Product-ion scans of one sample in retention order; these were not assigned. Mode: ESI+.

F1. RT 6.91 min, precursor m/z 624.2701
105.0325 = 41.5, 163.0742 = 100.0, 164.0781 = 14.5, 165.0783 = 7.4, 221.1210 = 13.2, 252.1669 = 5.5, 311.2506 = 6.6, 337.1013 = 20.0, 338.1007 = 5.6, 369.1294 = 16.8,
427.1741 = 9.7, 427.3578 = 7.1, 460.3604 = 9.4, 622.4317 = 5.6

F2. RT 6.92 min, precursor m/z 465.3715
109.0976 = 8.8, 117.0948 = 8.4, 133.0856 = 42.5, 134.0880 = 8.1, 175.1481 = 8.4, 177.1136 = 26.9, 183.2116 = 15.6, 195.1232 = 13.4, 221.1407 = 11.9, 239.1472 = 11.6,
240.1523 = 8.4, 283.1747 = 100.0, 427.3527 = 12.2, 465.3756 = 30.0

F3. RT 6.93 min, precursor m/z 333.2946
91.0548 = 3.6, 105.0324 = 17.1, 113.1318 = 3.4, 119.0864 = 3.8, 133.0842 = 11.4, 141.1619 = 3.4, 149.0592 = 100.0, 150.0619 = 21.9, 151.0630 = 3.6, 151.0957 = 75.9,
263.1281 = 3.4, 297.2672 = 3.8, 303.2027 = 3.5, 308.6832 = 3.6

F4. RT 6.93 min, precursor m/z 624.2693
105.0331 = 27.2, 141.1112 = 8.4, 148.1231 = 6.3, 163.0746 = 100.0, 164.0779 = 17.5, 221.1155 = 17.9, 329.2428 = 5.8, 337.1039 = 20.0, 369.1325 = 15.0, 427.1751 = 11.3,
427.3555 = 30.3, 437.3485 = 5.7, 445.3654 = 12.5, 446.3633 = 7.2

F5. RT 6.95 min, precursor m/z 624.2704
105.0331 = 24.8, 106.0367 = 7.0, 163.0742 = 100.0, 164.0768 = 13.0, 221.1160 = 19.1, 311.2541 = 4.4, 337.1049 = 8.8, 369.1319 = 16.7, 427.1720 = 5.8, 427.3547 = 13.8,
428.3605 = 4.7, 445.3687 = 9.5, 621.4413 = 4.8, 624.2765 = 4.6

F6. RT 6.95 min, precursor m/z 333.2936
105.0330 = 34.4, 113.1358 = 7.3, 114.1340 = 5.5, 127.1475 = 7.1, 133.0818 = 4.8, 149.0591 = 100.0, 150.0616 = 11.5, 151.0968 = 20.5, 152.0970 = 9.6, 275.1595 = 5.0,
284.2465 = 4.6, 297.1985 = 5.2, 308.2151 = 4.6, 331.2695 = 4.8

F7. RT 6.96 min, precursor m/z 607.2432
105.0330 = 56.6, 145.1076 = 15.1, 163.0743 = 100.0, 164.0790 = 31.3, 221.1173 = 14.3, 229.1373 = 10.9, 259.1281 = 10.9, 365.1345 = 13.2, 391.3307 = 15.1, 409.3496 = 13.6,
419.3250 = 20.0, 589.4067 = 25.7, 590.4109 = 20.0, 591.3856 = 11.7

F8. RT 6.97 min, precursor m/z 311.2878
109.1017 = 62.1, 123.1123 = 48.3, 149.0586 = 46.6, 153.1243 = 53.5, 172.1741 = 50.0, 177.1600 = 100.0, 181.1597 = 51.7, 223.2094 = 69.0, 275.2776 = 96.6, 276.2754 = 67.3,
279.1712 = 46.6, 293.2439 = 67.3, 293.2829 = 63.8, 303.1806 = 55.2

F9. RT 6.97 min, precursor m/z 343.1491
91.0567 = 4.9, 105.0340 = 59.0, 106.0383 = 8.9, 127.0747 = 5.2, 147.1158 = 4.5, 163.0742 = 100.0, 164.0778 = 30.5, 169.1560 = 6.0, 185.9525 = 4.9, 190.1702 = 6.4,
273.1450 = 4.7, 291.2648 = 6.0, 301.1426 = 9.9, 305.2452 = 5.4

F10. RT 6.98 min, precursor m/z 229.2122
101.0607 = 9.0, 103.0746 = 38.5, 109.1005 = 15.2, 117.0892 = 18.0, 127.1151 = 15.5, 132.1074 = 10.0, 145.1212 = 12.0, 149.0545 = 10.7, 149.1315 = 14.7, 153.1275 = 15.5,
159.1357 = 9.3, 181.9462 = 10.5, 209.1882 = 8.3, 229.2159 = 100.0

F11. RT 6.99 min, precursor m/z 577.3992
109.1006 = 3.6, 198.1344 = 3.4, 267.1610 = 6.2, 285.1713 = 4.6, 303.1819 = 7.2, 337.1022 = 4.8, 365.1338 = 4.4, 397.3460 = 100.0, 398.3511 = 30.5, 399.3556 = 8.8,
415.3584 = 12.0, 416.3574 = 3.7, 495.3746 = 5.4, 575.4120 = 38.8

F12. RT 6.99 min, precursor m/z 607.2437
95.0824 = 6.8, 105.0329 = 41.4, 143.1045 = 7.5, 163.0744 = 100.0, 164.0793 = 11.5, 221.1153 = 17.9, 229.2098 = 7.9, 261.1121 = 6.4, 291.1719 = 7.7, 419.3329 = 6.2,
445.3629 = 9.2, 446.3723 = 9.0, 604.4064 = 6.6, 605.3575 = 8.5

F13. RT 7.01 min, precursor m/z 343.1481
105.0331 = 47.4, 106.0330 = 7.8, 127.1106 = 8.6, 133.1016 = 6.0, 163.0748 = 100.0, 164.0771 = 14.4, 167.1350 = 5.6, 185.0779 = 5.8, 214.1567 = 5.6, 229.0774 = 5.4,
240.2324 = 5.4, 267.1619 = 5.4, 297.7097 = 6.7, 341.1966 = 5.8

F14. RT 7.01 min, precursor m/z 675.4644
163.0799 = 8.3, 229.1304 = 6.5, 312.3012 = 7.3, 325.1924 = 6.0, 337.1022 = 45.4, 343.2047 = 5.1, 365.1342 = 100.0, 366.1374 = 13.8, 387.2388 = 8.5, 418.3208 = 7.3,
497.3492 = 6.3, 659.4612 = 5.1, 672.4584 = 4.9, 673.4618 = 8.5

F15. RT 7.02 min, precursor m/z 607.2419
105.0333 = 36.9, 163.0751 = 100.0, 164.0789 = 10.0, 165.0835 = 3.8, 221.1162 = 16.5, 366.1337 = 7.4, 395.3642 = 6.0, 445.3643 = 11.7, 446.3677 = 4.0, 509.4114 = 3.9,
526.4229 = 10.8, 531.3868 = 5.8, 605.3641 = 4.8, 605.3992 = 5.4

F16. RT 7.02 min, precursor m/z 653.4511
131.0658 = 7.6, 133.0863 = 10.6, 175.1478 = 8.0, 285.2164 = 7.6, 303.0610 = 8.0, 311.2926 = 14.7, 337.1039 = 100.0, 338.1072 = 27.6, 365.1319 = 20.2, 377.2163 = 8.2,
483.3735 = 13.7, 623.4379 = 7.6, 645.4429 = 9.4, 651.3697 = 7.8

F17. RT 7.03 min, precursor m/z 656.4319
227.1257 = 17.4, 277.1719 = 13.6, 313.2651 = 13.6, 317.1581 = 14.7, 337.1003 = 17.4, 355.2871 = 17.7, 365.1346 = 100.0, 366.1384 = 21.1, 397.2133 = 16.2, 483.3703 = 18.5,
653.4116 = 14.7, 653.4589 = 41.1, 653.9575 = 38.5, 654.4687 = 25.7

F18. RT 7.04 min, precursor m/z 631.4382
261.1087 = 39.4, 262.1138 = 7.4, 287.0898 = 2.9, 337.1022 = 2.6, 339.1140 = 2.1, 409.1243 = 36.4, 410.1275 = 6.2, 411.1329 = 3.0, 451.3874 = 2.3, 507.1994 = 14.2,
508.2010 = 7.5, 629.2352 = 100.0, 629.3940 = 2.4, 631.4430 = 9.7

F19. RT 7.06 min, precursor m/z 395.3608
105.0696 = 5.4, 129.0694 = 4.4, 131.0861 = 4.9, 133.1005 = 9.0, 145.1002 = 13.2, 159.1161 = 10.3, 173.1305 = 6.2, 195.1216 = 11.2, 241.1949 = 5.2, 255.2084 = 6.7,
275.2723 = 5.3, 301.2859 = 5.0, 377.3248 = 7.8, 395.3660 = 100.0

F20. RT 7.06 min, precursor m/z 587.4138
117.0909 = 33.3, 133.0846 = 60.8, 155.0946 = 23.9, 311.2537 = 23.9, 333.1398 = 24.6, 377.2187 = 29.7, 509.4036 = 25.4, 578.9125 = 100.0, 579.4124 = 63.8, 579.9138 = 36.9,
581.3959 = 29.0, 581.8872 = 28.3, 582.3947 = 31.2, 584.3153 = 27.5

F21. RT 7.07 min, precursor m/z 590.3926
133.0846 = 17.9, 177.1102 = 13.5, 337.1047 = 19.8, 411.3605 = 16.0, 553.4105 = 8.6, 578.9045 = 15.8, 579.4128 = 21.2, 580.4119 = 9.5, 581.3885 = 13.7, 587.3481 = 9.8,
587.4224 = 93.0, 587.9254 = 100.0, 588.4279 = 30.7, 590.4008 = 79.3

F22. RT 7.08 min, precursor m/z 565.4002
133.0845 = 37.5, 177.1156 = 16.5, 337.1019 = 13.3, 383.2907 = 16.9, 519.0018 = 16.9, 551.3046 = 15.7, 556.8974 = 66.1, 557.3979 = 100.0, 557.8989 = 31.1, 558.4028 = 14.1,
559.3796 = 29.4, 559.8780 = 29.0, 560.3680 = 15.7, 563.3587 = 17.7

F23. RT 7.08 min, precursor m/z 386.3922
113.0641 = 10.2, 129.0908 = 9.0, 133.0443 = 9.4, 161.1166 = 9.0, 173.1277 = 9.4, 209.0178 = 9.8, 311.1509 = 10.7, 324.3560 = 9.8, 350.3814 = 17.2, 362.1703 = 10.2,
368.3855 = 100.0, 369.3920 = 34.0, 370.4030 = 13.9, 374.2252 = 9.8

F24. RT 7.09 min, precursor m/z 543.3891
131.0693 = 4.3, 133.0850 = 9.6, 221.1402 = 5.9, 377.2167 = 5.9, 421.2443 = 6.8, 435.3581 = 4.3, 436.7685 = 5.8, 491.3696 = 5.8, 534.8845 = 36.2, 535.3840 = 24.3,
535.8848 = 9.7, 537.3627 = 17.4, 537.8621 = 5.2, 543.3966 = 100.0

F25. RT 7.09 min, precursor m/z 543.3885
102.0656 = 12.7, 117.0888 = 12.1, 133.0851 = 16.1, 177.1095 = 12.4, 333.1879 = 18.1, 525.3718 = 18.1, 526.3720 = 13.8, 534.8840 = 100.0, 535.3839 = 57.1, 535.8832 = 54.0,
536.3962 = 21.7, 537.3623 = 28.0, 537.8657 = 28.8, 538.3554 = 17.8

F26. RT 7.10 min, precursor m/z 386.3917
96.0854 = 6.4, 97.1011 = 6.1, 128.1077 = 7.1, 199.0674 = 6.6, 202.1225 = 5.7, 217.1902 = 6.9, 234.1515 = 5.9, 283.1417 = 7.4, 293.2823 = 5.9, 345.2186 = 11.8,
350.3744 = 15.5, 368.3871 = 100.0, 369.3922 = 36.4, 386.3969 = 76.7

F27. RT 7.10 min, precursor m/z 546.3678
133.0844 = 22.4, 337.1045 = 14.0, 394.3035 = 9.6, 437.2766 = 8.4, 526.3757 = 9.2, 534.8825 = 44.3, 535.3856 = 33.5, 535.8878 = 12.1, 536.3856 = 10.9, 537.3594 = 25.5,
537.8633 = 25.2, 543.3953 = 61.8, 543.8972 = 100.0, 544.3997 = 32.6

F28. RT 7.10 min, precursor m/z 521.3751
133.0847 = 20.5, 144.0733 = 9.7, 331.1633 = 9.3, 333.1854 = 10.2, 375.1906 = 9.3, 377.2072 = 13.1, 417.2417 = 11.5, 419.2198 = 9.0, 512.8682 = 100.0, 513.3674 = 61.2,
513.8725 = 21.2, 515.3451 = 30.9, 515.8482 = 31.8, 519.3415 = 12.6

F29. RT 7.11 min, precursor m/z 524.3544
133.0846 = 12.8, 177.1115 = 5.9, 211.1300 = 6.9, 243.1495 = 5.9, 277.2115 = 7.3, 289.1573 = 6.3, 512.8698 = 28.0, 513.3708 = 36.0, 513.8723 = 21.3, 515.3453 = 14.0,
515.8478 = 13.9, 521.3849 = 100.0, 521.8857 = 57.0, 522.3901 = 25.8

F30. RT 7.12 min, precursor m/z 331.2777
105.0312 = 17.2, 107.0843 = 3.7, 109.0998 = 4.0, 111.1170 = 3.8, 123.1169 = 4.1, 149.0591 = 100.0, 150.0626 = 8.9, 209.1183 = 3.7, 239.2339 = 20.7, 258.2521 = 4.1,
295.2011 = 3.8, 313.2711 = 22.8, 314.2748 = 10.4, 315.1827 = 4.0

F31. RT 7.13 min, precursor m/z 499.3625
133.0839 = 12.1, 271.2217 = 5.0, 333.1874 = 5.0, 384.2349 = 5.3, 392.7436 = 5.6, 395.2241 = 7.5, 437.3473 = 4.8, 482.3450 = 4.9, 490.8586 = 100.0, 491.3560 = 48.4,
491.8583 = 20.3, 492.3651 = 6.9, 493.3332 = 28.0, 493.8359 = 24.2

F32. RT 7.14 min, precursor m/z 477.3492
133.0851 = 12.4, 254.1374 = 5.1, 276.1566 = 5.0, 362.2188 = 5.1, 363.2202 = 4.7, 370.7347 = 8.5, 373.2068 = 8.6, 441.3200 = 7.1, 460.3250 = 5.0, 468.8448 = 100.0,
469.3464 = 55.3, 469.8443 = 22.3, 471.3213 = 38.3, 471.8202 = 15.5

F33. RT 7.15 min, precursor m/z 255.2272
109.1006 = 33.1, 111.0805 = 22.0, 111.1163 = 27.3, 125.0936 = 23.3, 135.1154 = 37.1, 139.1084 = 51.4, 149.1309 = 45.3, 153.1264 = 32.6, 163.0714 = 22.0, 163.1466 = 21.6,
167.1432 = 24.5, 219.2084 = 100.0, 220.2146 = 24.1, 237.2216 = 70.2

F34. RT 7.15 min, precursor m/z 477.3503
133.0850 = 6.6, 221.1402 = 5.3, 276.1557 = 6.4, 329.3021 = 4.8, 362.2154 = 5.5, 373.2121 = 5.4, 460.8368 = 6.3, 461.3422 = 5.3, 468.8432 = 100.0, 469.3452 = 43.8,
469.8464 = 12.1, 471.3227 = 31.7, 471.8243 = 32.0, 477.3561 = 72.5

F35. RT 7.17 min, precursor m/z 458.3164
133.0845 = 14.3, 177.1074 = 20.7, 325.2874 = 14.5, 351.1975 = 16.7, 439.3474 = 14.5, 446.8336 = 44.3, 447.3306 = 69.0, 447.8354 = 29.0, 449.3068 = 100.0, 449.8110 = 82.1,
450.3112 = 43.3, 455.3426 = 65.0, 455.8441 = 28.1, 456.3488 = 28.8

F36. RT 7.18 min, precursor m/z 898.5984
135.0769 = 48.1, 147.1169 = 66.6, 155.0823 = 46.3, 283.1418 = 50.0, 293.1955 = 51.8, 355.3133 = 46.3, 389.1869 = 57.4, 437.3600 = 50.0, 443.3342 = 48.1, 642.4664 = 51.8,
772.8013 = 57.4, 847.5389 = 50.0, 894.6600 = 100.0, 896.5941 = 55.5

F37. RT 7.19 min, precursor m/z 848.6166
117.0918 = 16.2, 131.0709 = 13.5, 133.0845 = 48.2, 177.1115 = 24.9, 178.1152 = 12.6, 221.1367 = 13.5, 285.2774 = 22.8, 309.1904 = 14.7, 611.4741 = 10.2, 809.5476 = 10.8,
829.5433 = 11.4, 831.6011 = 100.0, 832.6044 = 54.2, 845.5325 = 10.8

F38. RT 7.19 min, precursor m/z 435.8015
124.0805 = 15.9, 133.0856 = 19.1, 318.1957 = 16.8, 329.1884 = 17.9, 329.6903 = 21.5, 417.3310 = 14.7, 424.8193 = 48.2, 425.3190 = 46.5, 425.8215 = 23.8, 427.2953 = 100.0,
427.7971 = 42.7, 428.2996 = 51.8, 433.3334 = 17.9, 433.8279 = 16.5

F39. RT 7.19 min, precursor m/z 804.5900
133.0826 = 21.6, 155.1120 = 18.1, 209.0753 = 21.6, 290.1750 = 19.9, 347.2053 = 22.2, 397.2507 = 18.1, 623.4299 = 17.6, 771.5184 = 20.5, 787.5812 = 100.0, 788.5721 = 30.4,
789.5867 = 25.1, 801.4451 = 21.1, 802.4955 = 17.6, 802.5488 = 19.9

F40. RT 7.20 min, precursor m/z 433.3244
177.1097 = 22.2, 232.1298 = 12.5, 285.2688 = 15.3, 329.1892 = 24.6, 415.2299 = 17.3, 424.8170 = 46.0, 425.3181 = 43.9, 425.8196 = 29.4, 427.2948 = 100.0, 427.7970 = 43.9,
428.2986 = 16.1, 431.2710 = 16.9, 431.3120 = 17.3, 433.3298 = 25.4

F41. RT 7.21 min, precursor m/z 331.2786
105.0326 = 18.4, 109.1021 = 15.2, 123.1160 = 6.5, 137.1330 = 6.1, 139.1466 = 6.0, 141.1617 = 6.4, 149.0593 = 60.9, 165.1632 = 6.0, 221.2289 = 8.2, 239.2360 = 64.2,
240.2405 = 9.0, 257.2454 = 12.2, 313.2725 = 100.0, 314.2776 = 15.9

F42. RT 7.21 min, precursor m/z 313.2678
95.0806 = 6.1, 105.0325 = 18.9, 118.0785 = 6.6, 123.1169 = 10.9, 126.0996 = 6.1, 131.1091 = 8.8, 135.0415 = 10.4, 139.0735 = 7.2, 149.0603 = 78.7, 161.0972 = 10.6,
239.2379 = 10.1, 257.2467 = 10.9, 311.1638 = 23.7, 313.2719 = 100.0

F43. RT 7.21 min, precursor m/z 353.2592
111.1129 = 47.6, 125.0591 = 52.4, 213.0324 = 50.0, 221.1462 = 61.9, 224.0532 = 50.0, 237.0385 = 57.1, 256.1671 = 57.1, 280.6917 = 50.0, 313.2800 = 59.5, 339.1141 = 52.4,
344.2628 = 54.7, 350.7622 = 69.0, 351.2613 = 100.0, 351.3074 = 59.5

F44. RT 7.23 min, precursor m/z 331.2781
95.0883 = 6.2, 105.0340 = 30.4, 106.0337 = 5.9, 123.1219 = 6.2, 133.0857 = 5.9, 143.0665 = 5.7, 149.0591 = 100.0, 150.0646 = 8.3, 153.0047 = 5.5, 239.2336 = 13.1,
249.1831 = 5.7, 313.2708 = 29.9, 313.3856 = 6.7, 314.2740 = 5.9

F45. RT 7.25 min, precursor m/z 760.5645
109.0976 = 3.7, 133.0846 = 3.5, 157.0992 = 2.5, 177.1127 = 3.5, 265.1692 = 2.6, 285.2816 = 5.2, 365.1320 = 2.9, 442.2882 = 2.8, 699.5425 = 2.9, 725.5131 = 2.5,
743.5549 = 12.8, 744.5548 = 7.2, 745.5511 = 3.1, 760.5757 = 100.0

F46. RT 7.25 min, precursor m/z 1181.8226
166.0931 = 6.4, 229.1045 = 5.0, 232.1237 = 4.9, 279.2013 = 4.4, 283.1183 = 4.4, 411.3617 = 100.0, 412.3639 = 44.7, 413.3668 = 10.6, 429.3714 = 7.2, 591.4250 = 53.4,
592.1704 = 4.5, 592.4267 = 23.4, 593.4241 = 6.0, 1178.6602 = 5.0

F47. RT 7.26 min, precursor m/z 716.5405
121.0606 = 1.5, 133.0866 = 1.9, 177.1090 = 4.1, 221.1330 = 1.8, 283.1815 = 2.9, 285.2742 = 2.1, 329.3037 = 3.1, 397.2414 = 2.0, 441.2684 = 1.8, 503.3058 = 2.2,
699.5251 = 13.2, 700.5277 = 6.2, 701.5255 = 2.7, 716.5507 = 100.0

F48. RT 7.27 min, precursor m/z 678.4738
283.2586 = 2.0, 337.1027 = 21.0, 338.1061 = 7.1, 365.1348 = 41.4, 366.1377 = 9.5, 435.3226 = 2.0, 500.3959 = 2.5, 563.3560 = 1.9, 674.5276 = 9.4, 675.5331 = 4.3,
676.4005 = 2.3, 676.4496 = 1.9, 676.5356 = 3.1, 678.4836 = 100.0

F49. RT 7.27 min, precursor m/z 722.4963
125.0981 = 62.8, 131.0839 = 60.5, 147.0821 = 60.5, 190.1209 = 60.5, 220.1282 = 97.7, 277.2512 = 79.1, 283.2599 = 83.7, 285.8848 = 72.1, 337.1009 = 65.2, 365.1391 = 81.4,
381.1111 = 100.0, 691.4423 = 65.2, 719.4366 = 97.7, 720.4584 = 97.7

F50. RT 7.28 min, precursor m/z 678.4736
98.9775 = 4.0, 217.0967 = 4.8, 219.1138 = 4.5, 283.2621 = 5.6, 337.1049 = 53.1, 338.1023 = 27.9, 365.1339 = 100.0, 366.1372 = 18.3, 367.1441 = 4.6, 433.3032 = 4.3,
469.3427 = 4.9, 641.4792 = 6.1, 675.4536 = 4.8, 676.9376 = 6.4

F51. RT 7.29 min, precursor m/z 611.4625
111.1166 = 23.8, 133.0856 = 100.0, 177.1114 = 90.3, 197.2255 = 31.1, 241.2515 = 29.3, 265.1607 = 35.4, 285.2775 = 86.0, 286.2809 = 24.4, 329.3068 = 44.5, 330.3054 = 25.0,
337.1009 = 24.4, 373.3221 = 26.2, 415.2510 = 53.1, 479.3951 = 25.6

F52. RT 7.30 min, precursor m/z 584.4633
133.0856 = 15.0, 177.1108 = 19.4, 197.2251 = 5.7, 221.1363 = 7.5, 265.1637 = 5.5, 285.2774 = 11.5, 309.1882 = 4.6, 329.3032 = 10.3, 371.2255 = 13.9, 372.2274 = 3.8,
523.4180 = 3.9, 567.4476 = 100.0, 568.4478 = 34.7, 569.4532 = 7.7

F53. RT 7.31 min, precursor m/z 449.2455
143.1069 = 10.3, 175.1137 = 8.9, 176.0779 = 8.9, 187.1502 = 7.4, 239.1410 = 10.9, 278.2289 = 7.7, 302.0789 = 7.7, 321.2370 = 9.4, 325.2366 = 7.4, 369.2948 = 100.0,
370.2987 = 17.4, 371.3080 = 7.4, 393.3452 = 7.7, 447.3049 = 15.3

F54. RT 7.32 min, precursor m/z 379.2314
104.0506 = 2.0, 105.0324 = 3.1, 177.0689 = 6.5, 203.0722 = 14.8, 204.0796 = 14.5, 205.0815 = 3.3, 232.0749 = 26.5, 233.0772 = 3.9, 250.0855 = 100.0, 251.0883 = 13.0

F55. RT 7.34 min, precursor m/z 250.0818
107.0864 = 7.8, 152.0606 = 10.7, 176.0610 = 29.2, 177.0691 = 10.4, 178.0762 = 11.6, 202.0629 = 10.7, 203.0709 = 39.7, 204.0792 = 45.1, 220.0771 = 10.2, 231.2121 = 20.0,
232.0739 = 100.0, 233.0784 = 33.7, 234.0802 = 9.0, 250.0820 = 43.9

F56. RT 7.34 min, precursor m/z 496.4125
133.0849 = 15.0, 177.1112 = 9.6, 197.2256 = 2.3, 221.1386 = 2.6, 283.1745 = 23.4, 284.1773 = 4.7, 285.2759 = 10.9, 329.3022 = 5.4, 413.3217 = 3.1, 414.3284 = 2.0,
479.3936 = 100.0, 480.3966 = 24.6, 481.3964 = 6.0

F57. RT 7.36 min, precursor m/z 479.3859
133.0855 = 100.0, 134.0888 = 10.8, 177.1104 = 55.0, 197.2248 = 20.6, 221.1380 = 12.9, 239.1458 = 17.4, 241.2505 = 29.6, 283.1748 = 59.9, 285.2760 = 31.3, 329.3036 = 17.8,
330.3022 = 11.5, 435.3675 = 12.2, 443.3554 = 17.8, 477.3445 = 13.2

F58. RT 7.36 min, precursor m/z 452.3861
133.0853 = 16.9, 177.1113 = 7.8, 221.1353 = 4.1, 239.1485 = 24.7, 241.2501 = 2.9, 285.2778 = 6.9, 286.2821 = 3.7, 329.3047 = 3.4, 391.3391 = 3.4, 395.3625 = 2.6,
413.3779 = 3.7, 435.3670 = 100.0, 436.3705 = 24.5, 437.3709 = 3.7

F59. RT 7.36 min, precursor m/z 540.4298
133.0848 = 19.7, 177.1098 = 18.2, 195.1347 = 13.5, 261.1103 = 16.6, 285.2763 = 49.4, 327.1986 = 37.8, 329.2989 = 15.4, 483.3717 = 18.2, 507.3752 = 15.1, 521.3599 = 13.9,
523.4191 = 100.0, 524.4229 = 30.1, 537.3400 = 24.3, 538.3534 = 17.0

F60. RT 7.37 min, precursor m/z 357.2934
93.0712 = 5.0, 97.9890 = 4.7, 105.0328 = 16.0, 121.1022 = 7.3, 163.0745 = 100.0, 183.1169 = 4.7, 247.2407 = 16.5, 248.2454 = 4.9, 265.2540 = 12.8, 299.1214 = 4.7,
314.6714 = 5.0, 334.2039 = 10.9, 339.2897 = 10.1, 355.2772 = 11.6

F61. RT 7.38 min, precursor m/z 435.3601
125.1325 = 27.5, 133.0851 = 100.0, 177.1097 = 28.4, 195.1198 = 14.0, 197.2242 = 21.6, 239.1476 = 68.1, 240.1512 = 10.5, 241.1523 = 15.8, 241.2514 = 10.8, 247.1687 = 17.8,
391.3341 = 18.1, 399.3244 = 10.2, 433.3297 = 11.1, 435.3658 = 56.2

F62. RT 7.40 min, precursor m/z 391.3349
127.1483 = 15.6, 133.0858 = 49.7, 134.0898 = 10.5, 139.1486 = 10.5, 155.1764 = 16.2, 177.1129 = 22.2, 195.1211 = 100.0, 234.1517 = 8.1, 241.2571 = 12.9, 251.0458 = 15.6,
285.2739 = 17.7, 372.7269 = 9.0, 389.7285 = 9.0, 391.3389 = 61.1

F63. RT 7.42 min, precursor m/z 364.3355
89.0588 = 8.8, 106.0392 = 7.8, 127.1488 = 6.1, 133.0866 = 17.8, 151.0959 = 100.0, 152.0984 = 7.8, 164.0814 = 5.7, 197.2296 = 10.5, 243.0956 = 9.6, 322.6817 = 6.1,
347.3148 = 59.1, 347.7093 = 6.5, 348.3165 = 23.5, 349.3183 = 7.6

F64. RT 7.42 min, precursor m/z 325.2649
97.0623 = 29.6, 105.0705 = 34.6, 109.1018 = 32.1, 151.1497 = 29.6, 176.1096 = 27.1, 177.1639 = 27.1, 201.0838 = 29.6, 213.0439 = 30.9, 240.0846 = 27.1, 247.2409 = 29.6,
285.2750 = 100.0, 286.0497 = 32.1, 292.0222 = 28.4, 309.2853 = 30.9

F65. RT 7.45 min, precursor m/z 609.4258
121.0985 = 12.8, 141.1120 = 11.6, 147.1183 = 17.7, 159.1151 = 13.3, 183.0995 = 12.2, 191.0536 = 18.3, 272.1963 = 13.0, 279.2303 = 13.3, 393.3475 = 41.2, 411.3595 = 100.0,
412.3626 = 53.6, 429.3666 = 30.2, 430.3753 = 18.6, 606.3964 = 13.3

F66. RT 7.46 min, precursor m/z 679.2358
91.0567 = 4.4, 149.0562 = 4.3, 173.1528 = 4.3, 203.1442 = 4.1, 267.1554 = 5.8, 295.2312 = 4.1, 324.1975 = 4.1, 337.1029 = 54.9, 338.1086 = 4.7, 365.1344 = 100.0,
366.1380 = 23.8, 409.3543 = 4.4, 457.3482 = 6.2, 677.4501 = 9.9

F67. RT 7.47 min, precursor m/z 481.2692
105.0716 = 31.9, 121.0847 = 26.4, 141.1134 = 49.5, 149.0587 = 26.4, 182.0906 = 29.7, 199.0394 = 26.4, 213.1454 = 28.6, 251.1924 = 26.4, 427.3476 = 27.5, 443.3133 = 35.2,
448.3815 = 31.9, 461.7394 = 33.0, 466.3853 = 100.0, 479.3311 = 53.9

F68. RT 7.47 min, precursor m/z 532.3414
131.0817 = 6.6, 133.0963 = 7.1, 160.0735 = 6.6, 167.1093 = 7.9, 278.2255 = 6.8, 285.2802 = 7.9, 435.3654 = 100.0, 435.4203 = 6.8, 436.3682 = 27.3, 446.2441 = 7.1,
452.3914 = 33.9, 453.3961 = 10.8, 498.3539 = 7.3, 529.3540 = 17.6

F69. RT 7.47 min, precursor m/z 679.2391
119.0825 = 6.6, 155.1318 = 7.4, 161.1292 = 5.8, 283.1317 = 4.5, 337.1044 = 49.7, 338.1068 = 21.2, 365.1338 = 100.0, 365.2316 = 7.8, 366.1391 = 18.5, 457.3400 = 5.2,
467.2584 = 5.0, 647.4594 = 6.4, 676.4783 = 5.8, 677.4233 = 8.8

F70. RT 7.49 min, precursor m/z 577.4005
121.0972 = 21.4, 133.0869 = 24.2, 265.0994 = 19.8, 309.2765 = 100.0, 337.1028 = 43.4, 365.1343 = 50.5, 366.1351 = 19.8, 496.4169 = 21.4, 568.8981 = 39.6, 569.3923 = 37.4,
571.3752 = 30.2, 574.4038 = 20.3, 575.3472 = 20.9, 575.3909 = 48.3

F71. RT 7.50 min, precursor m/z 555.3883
133.0862 = 8.2, 239.1650 = 8.2, 309.2776 = 68.7, 310.2803 = 18.3, 479.4006 = 7.5, 517.3277 = 8.7, 538.4293 = 7.1, 546.8834 = 32.4, 547.3845 = 14.6, 549.8635 = 9.1,
552.3796 = 7.3, 553.2676 = 14.4, 553.3789 = 9.8, 555.3962 = 100.0

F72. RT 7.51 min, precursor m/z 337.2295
105.0676 = 6.5, 128.1529 = 8.6, 257.1737 = 9.2, 257.2576 = 14.0, 265.0476 = 7.2, 279.6967 = 8.6, 301.6991 = 6.8, 305.1623 = 8.2, 305.2283 = 7.2, 317.1097 = 7.5,
335.2586 = 6.2, 337.2325 = 100.0

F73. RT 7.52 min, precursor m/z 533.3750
309.2763 = 65.4, 310.2805 = 15.9, 314.2715 = 9.3, 452.3929 = 12.5, 457.3498 = 9.6, 524.8719 = 33.6, 525.3748 = 36.5, 525.8728 = 13.2, 527.3474 = 14.7, 527.8466 = 11.2,
528.3578 = 8.5, 530.3801 = 9.1, 531.3617 = 21.4, 533.3828 = 100.0

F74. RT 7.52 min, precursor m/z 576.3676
261.1059 = 12.5, 284.1515 = 16.6, 337.1037 = 18.7, 365.1428 = 13.3, 479.3901 = 71.8, 480.3970 = 28.2, 481.3978 = 19.1, 496.4178 = 100.0, 497.4218 = 23.7, 498.4170 = 14.9,
501.3766 = 13.7, 521.3931 = 12.0, 573.4039 = 19.5, 574.3727 = 17.4

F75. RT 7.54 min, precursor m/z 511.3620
109.0984 = 18.6, 196.0829 = 16.4, 299.2556 = 16.4, 309.2773 = 100.0, 310.2793 = 32.3, 481.2734 = 13.7, 491.3316 = 15.1, 495.3715 = 17.2, 502.8587 = 34.0, 503.3612 = 36.1,
505.3298 = 69.8, 505.8313 = 18.9, 509.3449 = 32.9, 511.3683 = 75.0

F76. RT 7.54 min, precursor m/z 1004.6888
121.0650 = 6.1, 133.0810 = 8.3, 162.1353 = 6.6, 211.1055 = 9.5, 309.2780 = 100.0, 310.2806 = 25.5, 341.2886 = 7.6, 485.3689 = 6.4, 603.3182 = 10.9, 915.9890 = 7.1,
987.6600 = 6.6, 1001.5562 = 7.3, 1001.6395 = 7.1, 1002.5976 = 6.4

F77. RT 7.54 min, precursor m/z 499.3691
105.0696 = 18.8, 107.0819 = 36.0, 119.0844 = 25.5, 121.1005 = 38.0, 175.1477 = 54.7, 187.1469 = 24.0, 189.1612 = 49.5, 190.1622 = 19.3, 191.1778 = 70.9, 249.1824 = 52.6,
439.3527 = 100.0, 440.3597 = 27.6, 482.3802 = 20.3, 497.3490 = 36.5

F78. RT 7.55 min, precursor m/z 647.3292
142.9381 = 28.1, 195.0486 = 21.2, 233.1852 = 19.9, 239.0742 = 17.8, 241.1548 = 19.9, 265.1025 = 28.1, 337.1030 = 100.0, 365.1371 = 19.2, 453.2475 = 23.3, 524.3505 = 24.0,
527.3913 = 56.2, 609.4556 = 21.9, 643.4271 = 30.1, 645.4161 = 23.3

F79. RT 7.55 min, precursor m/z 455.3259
95.0883 = 63.3, 107.0865 = 53.0, 125.0554 = 49.0, 130.9976 = 51.0, 143.0702 = 100.0, 177.1533 = 49.0, 185.1348 = 49.0, 197.1311 = 53.0, 249.1908 = 53.0, 308.0202 = 59.2,
313.2729 = 65.3, 379.3248 = 73.5, 436.3769 = 59.2, 453.3130 = 81.6

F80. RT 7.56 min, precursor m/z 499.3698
105.0697 = 20.2, 133.1022 = 24.0, 175.1481 = 28.0, 189.1625 = 51.7, 191.1774 = 100.0, 203.1777 = 25.1, 217.1936 = 18.8, 235.1671 = 19.1, 249.1845 = 70.8, 250.1858 = 18.2,
379.3360 = 19.9, 439.3545 = 82.6, 440.3611 = 30.0, 497.3538 = 27.7

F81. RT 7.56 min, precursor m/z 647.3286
142.9368 = 34.9, 195.1028 = 23.1, 239.0890 = 21.5, 243.1130 = 19.4, 251.1231 = 15.6, 317.2548 = 20.4, 337.1013 = 100.0, 361.7431 = 17.2, 425.3176 = 19.4, 437.3434 = 15.6,
451.3405 = 22.0, 527.3912 = 73.1, 528.3946 = 46.8, 567.4299 = 16.1

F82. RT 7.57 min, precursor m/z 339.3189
111.0800 = 7.9, 111.1150 = 6.5, 125.1302 = 6.5, 139.1134 = 5.1, 143.1050 = 7.0, 151.0778 = 4.8, 153.1325 = 7.6, 167.1371 = 6.2, 185.1560 = 10.2, 206.1980 = 6.2,
303.3050 = 12.3, 316.6937 = 7.4, 321.3106 = 9.3, 337.1040 = 100.0

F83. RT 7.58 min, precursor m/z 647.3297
142.9405 = 22.1, 151.1113 = 21.0, 157.0978 = 18.0, 195.0589 = 20.4, 239.0854 = 47.9, 248.1717 = 16.8, 275.1632 = 18.0, 277.1786 = 21.0, 307.1519 = 32.3, 337.1041 = 100.0,
365.1341 = 19.8, 527.3887 = 62.3, 528.3942 = 26.9, 567.3953 = 19.8

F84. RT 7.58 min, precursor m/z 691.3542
133.0852 = 18.0, 195.0681 = 18.0, 239.0839 = 14.5, 337.1023 = 17.6, 417.2320 = 14.8, 571.4142 = 100.0, 572.4185 = 38.3, 573.4284 = 15.6, 611.4636 = 19.1, 680.9738 = 21.1,
681.4824 = 20.3, 681.9827 = 22.6, 689.4343 = 25.4, 689.4888 = 40.6

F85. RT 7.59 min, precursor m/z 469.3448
137.1320 = 12.1, 139.1110 = 10.2, 177.1055 = 9.8, 210.1202 = 9.8, 230.1138 = 9.8, 238.1570 = 9.8, 239.1502 = 12.1, 279.1582 = 11.3, 309.2768 = 24.5, 310.2782 = 14.0,
313.2739 = 10.2, 451.3297 = 19.6, 467.3313 = 11.7, 469.3495 = 100.0

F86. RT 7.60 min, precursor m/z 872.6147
177.1120 = 5.2, 199.1432 = 3.4, 309.2778 = 63.6, 310.2789 = 9.3, 311.2805 = 5.2, 441.3509 = 2.5, 710.5168 = 2.3, 835.5228 = 2.5, 837.5296 = 2.4, 838.5955 = 2.4,
855.6004 = 10.2, 856.5997 = 4.7, 870.5927 = 3.0, 872.6266 = 100.0

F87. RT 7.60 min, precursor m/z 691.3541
221.1444 = 17.8, 227.1257 = 16.4, 239.0870 = 18.7, 337.1025 = 36.5, 341.2004 = 17.8, 391.2843 = 26.5, 527.3864 = 33.3, 571.4155 = 100.0, 572.4135 = 49.8, 587.4100 = 22.8,
590.4324 = 21.9, 611.4088 = 16.4, 688.4418 = 18.3, 689.4885 = 37.5

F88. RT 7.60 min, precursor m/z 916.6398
153.0907 = 14.3, 247.9321 = 17.3, 309.2781 = 87.2, 319.9309 = 15.0, 341.9304 = 14.7, 433.9367 = 22.9, 451.9603 = 15.0, 453.9479 = 32.3, 545.9485 = 15.0, 565.9661 = 42.1,
677.9721 = 44.0, 789.9900 = 73.3, 900.6436 = 19.9, 916.6530 = 100.0

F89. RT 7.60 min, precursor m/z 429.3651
95.0859 = 7.8, 121.0987 = 6.8, 253.1941 = 7.0, 267.2075 = 9.0, 271.1969 = 8.8, 331.2600 = 11.1, 393.3494 = 26.4, 394.3510 = 13.3, 396.4411 = 7.2, 411.3590 = 28.5,
412.3610 = 14.1, 427.3069 = 10.2, 427.3418 = 12.7, 429.3696 = 100.0

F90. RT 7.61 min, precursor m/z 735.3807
243.1967 = 4.9, 337.1050 = 3.9, 365.1366 = 8.6, 366.1351 = 4.4, 417.2603 = 3.5, 543.2988 = 3.6, 571.4209 = 5.6, 615.4420 = 38.0, 616.4440 = 7.3, 633.4553 = 4.2,
634.4554 = 3.9, 635.4631 = 5.7, 733.4779 = 9.4, 735.3907 = 100.0

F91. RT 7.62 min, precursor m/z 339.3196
121.0998 = 9.7, 135.1167 = 11.3, 139.1093 = 11.7, 149.1312 = 8.3, 153.1276 = 13.7, 167.1429 = 8.9, 177.1638 = 8.6, 195.1702 = 9.0, 209.1911 = 13.9, 219.2081 = 11.6,
303.2997 = 27.5, 321.3142 = 17.1, 322.3190 = 8.5, 337.1031 = 100.0

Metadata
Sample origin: Homo sapiens
Acquired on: maXis
Study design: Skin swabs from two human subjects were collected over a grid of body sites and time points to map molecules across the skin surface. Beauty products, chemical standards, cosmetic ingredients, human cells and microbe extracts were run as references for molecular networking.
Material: skin swab
Study: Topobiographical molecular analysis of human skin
